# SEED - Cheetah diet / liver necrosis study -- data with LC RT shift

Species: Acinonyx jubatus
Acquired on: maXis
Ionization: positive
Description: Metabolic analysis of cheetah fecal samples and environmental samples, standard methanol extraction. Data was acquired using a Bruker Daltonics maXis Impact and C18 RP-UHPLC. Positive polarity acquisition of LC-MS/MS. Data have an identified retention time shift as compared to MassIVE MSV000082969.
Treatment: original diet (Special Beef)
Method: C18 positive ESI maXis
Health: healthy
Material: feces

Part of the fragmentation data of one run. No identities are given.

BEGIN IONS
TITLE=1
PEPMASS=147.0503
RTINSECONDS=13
70.9812 4
84.0808 85
84.9595 100
86.9911 11
88.9524 10
102.9702 12
105.0029 9
130.0873 4
END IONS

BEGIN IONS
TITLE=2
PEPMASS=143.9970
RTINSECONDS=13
84.0809 18
84.9598 100
102.9696 10
112.1120 4
END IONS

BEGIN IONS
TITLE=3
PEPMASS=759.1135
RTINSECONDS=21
121.0642 36
122.0682 5
138.0915 11
540.0097 3
622.0267 100
623.0329 13
END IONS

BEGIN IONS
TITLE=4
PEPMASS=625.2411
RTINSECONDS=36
393.9721 4
475.9952 3
477.9893 5
540.0066 15
558.0153 5
622.0289 100
623.0317 28
END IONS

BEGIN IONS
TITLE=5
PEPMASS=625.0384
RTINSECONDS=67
477.9900 5
540.0056 12
558.0181 4
622.0289 100
623.0318 18
END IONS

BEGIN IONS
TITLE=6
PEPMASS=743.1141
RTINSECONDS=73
105.0700 14
122.0581 3
122.0972 23
455.9874 3
540.0020 4
622.0308 100
623.0323 17
644.0125 24
645.0193 4
END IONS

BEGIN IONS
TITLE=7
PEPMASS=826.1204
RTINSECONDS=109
188.0712 39
189.0738 5
205.0973 15
622.0305 100
623.0309 23
END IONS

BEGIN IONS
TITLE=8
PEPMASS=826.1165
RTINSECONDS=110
146.0570 5
188.0702 31
205.0971 12
622.0300 100
623.0345 15
624.0256 6
END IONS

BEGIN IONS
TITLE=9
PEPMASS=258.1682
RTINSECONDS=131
86.0965 7
130.0901 5
144.0818 100
145.0845 15
175.1228 6
176.9814 9
183.1111 15
END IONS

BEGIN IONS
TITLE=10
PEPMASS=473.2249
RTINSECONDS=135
116.0698 14
195.0761 73
196.0768 13
223.0711 100
224.0723 11
232.1468 5
294.1445 14
322.1398 9
END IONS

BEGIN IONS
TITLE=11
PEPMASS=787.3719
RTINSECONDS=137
86.0604 6
145.0821 10
231.1342 19
328.1421 7
445.2249 13
446.2388 7
558.2754 7
655.3375 15
690.3206 36
691.3257 5
787.3736 100
END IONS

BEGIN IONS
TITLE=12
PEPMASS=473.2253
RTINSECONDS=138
116.0708 14
122.0615 4
195.0764 76
196.0792 8
223.0715 100
224.0753 12
232.1481 5
294.1435 11
322.1378 6
END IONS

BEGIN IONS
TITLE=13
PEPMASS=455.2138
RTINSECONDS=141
110.0726 5
116.0713 14
120.0466 4
121.0793 6
122.0583 6
133.0758 4
161.0724 4
166.0520 10
173.0957 5
195.0764 96
196.0770 10
223.0713 100
224.0732 22
225.0767 5
232.1499 8
237.1253 5
294.1465 13
322.1402 12
END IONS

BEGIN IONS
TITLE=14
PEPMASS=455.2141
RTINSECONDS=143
116.0696 6
122.0590 4
132.0668 3
167.0817 4
195.0764 81
196.0776 9
213.0827 4
223.0718 100
224.0768 15
232.1453 4
237.1226 5
322.1377 4
END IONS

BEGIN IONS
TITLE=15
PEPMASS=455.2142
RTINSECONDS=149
116.0701 11
166.0495 3
195.0764 79
196.0798 9
213.0880 3
223.0709 100
224.0743 12
232.1448 3
294.1460 8
322.1392 7
END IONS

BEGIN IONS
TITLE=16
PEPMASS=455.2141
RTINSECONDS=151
116.0707 12
161.0716 3
166.0497 4
195.0766 79
196.0803 9
223.0713 100
224.0745 12
232.1436 4
294.1452 8
322.1386 6
END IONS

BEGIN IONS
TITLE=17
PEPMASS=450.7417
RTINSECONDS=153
86.0589 6
110.0702 4
116.0710 13
129.1038 4
136.0741 4
175.1193 5
185.0936 3
195.0768 83
223.0718 100
245.1129 4
294.1435 8
END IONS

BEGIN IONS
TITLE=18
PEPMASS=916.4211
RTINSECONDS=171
295.1293 35
408.1773 100
409.1784 21
459.1798 7
495.1983 9
496.2749 8
537.3409 14
541.7859 7
598.8080 6
624.3638 11
754.3669 32
754.8675 15
835.3912 7
835.8935 6
END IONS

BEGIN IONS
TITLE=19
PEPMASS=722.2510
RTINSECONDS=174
133.0489 5
177.0546 100
178.0579 11
273.0769 10
291.0951 4
309.0963 63
310.1013 12
311.1023 4
441.1374 11
442.1376 4
573.1748 4
END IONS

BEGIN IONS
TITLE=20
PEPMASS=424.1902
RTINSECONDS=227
120.0810 4
124.0753 9
133.1015 3
138.0933 3
180.1024 100
181.1036 17
303.1702 18
304.1747 3
END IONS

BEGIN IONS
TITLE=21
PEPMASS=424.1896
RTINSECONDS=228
124.0755 18
138.0909 3
159.1158 4
180.1021 100
181.1041 13
265.1751 3
303.1664 10
304.1761 3
END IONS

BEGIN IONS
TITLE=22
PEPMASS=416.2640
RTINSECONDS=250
71.0865 5
99.0808 3
117.0907 6
148.0028 3
221.1068 4
227.0937 11
235.1233 9
236.1299 3
249.1376 9
294.1364 100
295.1388 12
416.2634 18
END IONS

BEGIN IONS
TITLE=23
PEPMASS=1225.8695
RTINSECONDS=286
337.2539 3
355.2636 84
356.2665 24
357.2695 3
373.2741 100
374.2775 24
375.2820 4
391.2854 18
392.2892 4
799.5715 5
817.5833 8
818.5834 4
END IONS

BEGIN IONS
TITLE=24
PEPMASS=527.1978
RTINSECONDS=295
179.0693 5
355.2654 9
393.2113 60
394.2121 19
401.0873 7
411.2209 100
412.2250 32
413.2298 5
429.2287 52
430.2344 18
447.2410 26
448.2480 8
465.2521 14
466.2475 5
491.1815 11
509.1893 28
510.1894 7
527.2005 78
END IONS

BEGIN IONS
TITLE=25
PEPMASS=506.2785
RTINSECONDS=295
159.1183 6
207.1398 3
211.1464 3
213.1629 5
245.1544 6
247.1696 4
261.1862 5
319.2385 3
337.2585 4
355.2645 100
356.2668 30
373.2738 10
374.2751 3
413.2666 42
431.2809 9
489.3416 3
504.3049 4
END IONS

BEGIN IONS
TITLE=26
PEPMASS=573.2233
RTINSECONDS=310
164.9207 7
166.0838 9
180.1009 7
182.0853 9
213.1634 6
283.0584 17
284.0591 5
304.1520 6
337.2566 11
435.2511 5
448.1378 100
449.1403 26
450.1548 9
516.3166 5
518.3315 7
571.2629 11
END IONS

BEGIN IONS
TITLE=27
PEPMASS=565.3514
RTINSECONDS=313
85.0268 8
126.0224 24
135.1171 6
144.1004 7
180.0988 17
279.2323 6
297.2418 8
315.2512 15
353.2787 7
381.2601 7
386.2378 19
387.2360 7
439.3585 16
440.2888 7
440.3372 66
441.3424 20
447.1280 6
565.3514 100
END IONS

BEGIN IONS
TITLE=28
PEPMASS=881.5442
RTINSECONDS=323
337.2526 4
339.2682 5
355.2637 100
356.2674 26
357.2787 53
358.2827 14
373.2742 68
374.2777 19
375.2841 4
391.2857 4
END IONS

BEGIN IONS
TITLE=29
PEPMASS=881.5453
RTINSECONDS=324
337.2536 4
339.2682 5
355.2639 100
356.2678 26
357.2787 53
358.2827 13
373.2742 61
374.2775 17
375.2817 3
391.2856 3
END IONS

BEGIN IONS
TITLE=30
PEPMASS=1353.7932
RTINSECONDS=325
339.2694 4
355.2638 50
356.2662 14
357.2790 59
358.2821 15
373.2742 100
374.2783 25
375.2872 9
391.2852 17
423.3589 4
441.3691 4
765.5670 6
783.5753 18
784.5791 10
801.5883 15
802.5923 9
881.5433 8
885.4861 5
END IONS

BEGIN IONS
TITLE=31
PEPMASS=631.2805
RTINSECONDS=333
180.1034 15
329.1178 70
330.1168 14
347.1281 100
348.1323 20
359.1261 10
365.1373 48
366.1446 14
367.1455 8
377.1407 13
401.1425 8
452.1825 15
506.1956 21
507.2046 9
508.2111 36
509.2134 16
629.4080 8
631.2820 73
END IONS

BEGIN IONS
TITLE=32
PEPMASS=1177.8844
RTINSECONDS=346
339.2693 6
357.2797 100
358.2820 27
359.2883 5
375.2896 25
376.2950 6
END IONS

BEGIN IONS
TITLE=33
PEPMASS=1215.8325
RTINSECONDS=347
821.5251 6
822.5283 4
823.5402 100
824.5441 50
825.5453 15
END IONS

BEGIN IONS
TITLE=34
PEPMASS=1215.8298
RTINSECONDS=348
435.2487 15
436.2489 3
819.5093 28
820.5096 30
821.5234 100
822.5273 53
823.5367 40
824.5394 17
825.5289 12
826.5305 5
END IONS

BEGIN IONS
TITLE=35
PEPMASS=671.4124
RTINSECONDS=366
140.0684 21
357.2010 4
357.2740 6
358.2839 8
431.2571 5
671.4169 100
END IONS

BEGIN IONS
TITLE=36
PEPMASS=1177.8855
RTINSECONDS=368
339.2688 10
357.2796 100
358.2827 42
359.2858 6
375.2897 29
376.2932 8
393.3000 3
767.5824 5
785.5928 23
786.5962 13
787.5997 4
END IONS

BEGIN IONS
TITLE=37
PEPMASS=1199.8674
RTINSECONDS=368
415.2826 100
416.2860 26
417.2893 4
433.2932 11
807.5750 18
808.5775 10
END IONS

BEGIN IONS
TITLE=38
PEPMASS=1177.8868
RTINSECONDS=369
339.2689 14
340.2724 4
357.2794 100
358.2827 55
359.2855 7
375.2897 35
376.2931 9
393.3000 4
767.5826 6
768.5858 3
785.5930 25
786.5964 14
787.6006 4
END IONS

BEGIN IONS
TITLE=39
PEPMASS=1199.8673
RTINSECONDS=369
415.2827 100
416.2860 26
417.2893 4
433.2929 11
807.5745 16
808.5777 8
END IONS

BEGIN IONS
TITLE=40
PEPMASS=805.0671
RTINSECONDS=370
357.2797 22
358.2827 5
413.2668 22
414.2698 5
415.2823 100
416.2859 19
433.2927 12
608.4182 3
END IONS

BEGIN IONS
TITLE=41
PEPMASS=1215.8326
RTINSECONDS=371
431.2526 8
821.5255 22
822.5280 13
823.5399 100
824.5430 52
825.5428 15
826.5480 4
827.5397 3
829.5532 3
END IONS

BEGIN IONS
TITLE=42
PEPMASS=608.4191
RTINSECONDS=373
165.0925 24
195.1361 12
203.1805 7
207.1342 6
357.2797 100
358.2834 17
359.2857 6
402.2579 6
413.2375 7
429.2300 17
430.2325 6
431.2465 37
432.2520 11
437.2651 6
447.2388 22
448.2428 6
449.2556 33
467.2701 6
END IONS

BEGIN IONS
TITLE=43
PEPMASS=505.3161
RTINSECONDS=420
89.0583 6
133.0883 4
177.1095 9
502.3583 6
502.8014 4
503.3633 4
505.3163 100
END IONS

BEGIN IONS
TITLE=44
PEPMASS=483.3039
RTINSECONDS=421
80.9479 5
89.0605 7
133.0858 7
205.1585 4
480.2954 6
481.2925 5
483.3018 100
END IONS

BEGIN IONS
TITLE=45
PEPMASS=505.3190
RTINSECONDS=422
89.0595 6
99.0458 5
415.2505 6
502.3092 8
502.3524 8
502.8147 5
505.3157 100
END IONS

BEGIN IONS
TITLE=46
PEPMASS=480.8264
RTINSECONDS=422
89.0584 57
133.0842 93
165.0891 100
177.1113 64
181.0824 53
249.1087 61
END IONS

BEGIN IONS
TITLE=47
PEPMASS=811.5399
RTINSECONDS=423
133.0848 2
399.3223 1
811.5392 100
END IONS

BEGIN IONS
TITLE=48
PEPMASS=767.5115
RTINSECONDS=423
89.0601 1
393.1651 1
764.5788 1
767.5128 100
END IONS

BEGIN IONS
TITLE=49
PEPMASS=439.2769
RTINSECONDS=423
89.0609 14
95.0846 13
102.0668 15
123.1180 15
133.0914 13
227.1815 12
433.2557 14
436.2672 12
436.7714 19
439.2760 100
END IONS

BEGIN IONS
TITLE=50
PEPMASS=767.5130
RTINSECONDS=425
767.5145 100
END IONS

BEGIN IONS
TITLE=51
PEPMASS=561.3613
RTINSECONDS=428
503.3593 12
504.3593 5
505.3544 3
561.3630 100
END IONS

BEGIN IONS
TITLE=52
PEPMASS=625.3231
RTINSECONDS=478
393.9723 4
413.9760 3
455.9893 3
475.9933 4
477.9906 5
540.0062 15
541.0051 3
558.0143 5
622.0292 100
623.0330 29
END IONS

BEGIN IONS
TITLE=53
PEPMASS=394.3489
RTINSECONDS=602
107.9670 7
123.0411 5
134.0956 25
184.8870 9
209.0759 5
319.1852 5
323.2666 6
379.3221 5
394.3462 100
END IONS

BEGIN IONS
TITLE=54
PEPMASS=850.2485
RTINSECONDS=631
223.0615 8
266.9996 8
281.0478 17
285.0115 19
299.0620 32
301.0547 7
341.0198 28
355.0704 100
356.0745 30
357.0678 23
359.0283 23
360.0300 11
371.1019 36
372.1046 9
373.0978 8
429.0866 15
445.1196 17
503.1077 9
END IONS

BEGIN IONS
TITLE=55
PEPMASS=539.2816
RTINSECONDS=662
95.0822 8
123.0416 14
137.0560 9
146.9999 7
181.0806 12
193.0821 12
195.0899 9
197.0795 8
205.0455 8
209.0790 10
223.0930 7
237.1103 16
239.0868 7
282.2812 10
295.1490 7
307.1542 9
537.2552 16
537.3387 100
END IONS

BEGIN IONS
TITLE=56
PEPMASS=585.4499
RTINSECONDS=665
80.9488 6
123.0401 7
158.9634 5
181.0835 7
195.1016 4
209.0762 8
223.0918 6
237.1114 9
267.1175 4
311.1487 5
323.1562 4
325.1569 5
469.1848 4
582.2972 4
582.3810 12
583.2947 5
583.3712 5
585.4487 100
END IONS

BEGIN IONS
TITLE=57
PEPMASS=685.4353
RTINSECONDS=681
685.4356 100
END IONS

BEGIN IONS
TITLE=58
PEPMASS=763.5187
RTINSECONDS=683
101.0709 100
107.9661 5
158.9624 4
163.0730 5
205.0478 4
216.9227 11
226.9525 18
269.1382 4
END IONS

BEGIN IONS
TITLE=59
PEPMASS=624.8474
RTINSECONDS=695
158.9644 3
216.9216 4
226.9533 8
393.9687 6
477.9963 5
540.0027 9
558.0236 7
622.0284 100
623.0291 18
END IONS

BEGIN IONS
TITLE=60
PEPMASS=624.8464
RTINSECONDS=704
123.0408 4
158.9637 6
216.9225 5
226.9507 7
475.9938 5
477.9903 7
540.0035 13
558.0196 6
622.0287 100
623.0281 16
END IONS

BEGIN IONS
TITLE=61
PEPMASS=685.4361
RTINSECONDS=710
123.0389 5
137.0557 3
158.9643 9
175.0329 4
179.0680 3
181.0812 4
191.0285 4
193.0863 3
195.1003 4
197.0818 4
216.9254 7
218.9220 3
226.9509 10
325.1598 3
343.2259 3
683.4302 7
683.6195 6
685.4370 100
END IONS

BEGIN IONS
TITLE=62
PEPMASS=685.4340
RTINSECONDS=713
90.9761 3
107.9665 2
123.0413 3
145.0256 2
158.9639 9
175.0360 3
195.0969 4
197.0768 3
216.9229 5
223.0916 3
226.9514 10
297.1308 2
683.3959 2
683.4379 6
683.6218 4
685.4342 100
END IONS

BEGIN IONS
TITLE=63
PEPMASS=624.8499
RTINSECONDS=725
90.9756 6
158.9650 5
216.9224 11
226.9503 16
393.9662 4
413.9722 3
475.9935 3
477.9914 4
540.0040 11
558.0182 5
622.0273 100
623.0292 17
END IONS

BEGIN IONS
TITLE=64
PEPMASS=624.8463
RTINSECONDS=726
158.9637 7
216.9224 6
226.9514 10
393.9691 4
455.9869 3
477.9855 6
540.0043 12
558.0155 7
622.0278 100
623.0334 18
END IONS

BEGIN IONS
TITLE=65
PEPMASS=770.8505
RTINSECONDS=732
90.9762 15
158.9632 25
226.9512 100
280.8919 19
282.8879 9
294.8645 5
306.8958 6
362.9256 28
430.9114 9
END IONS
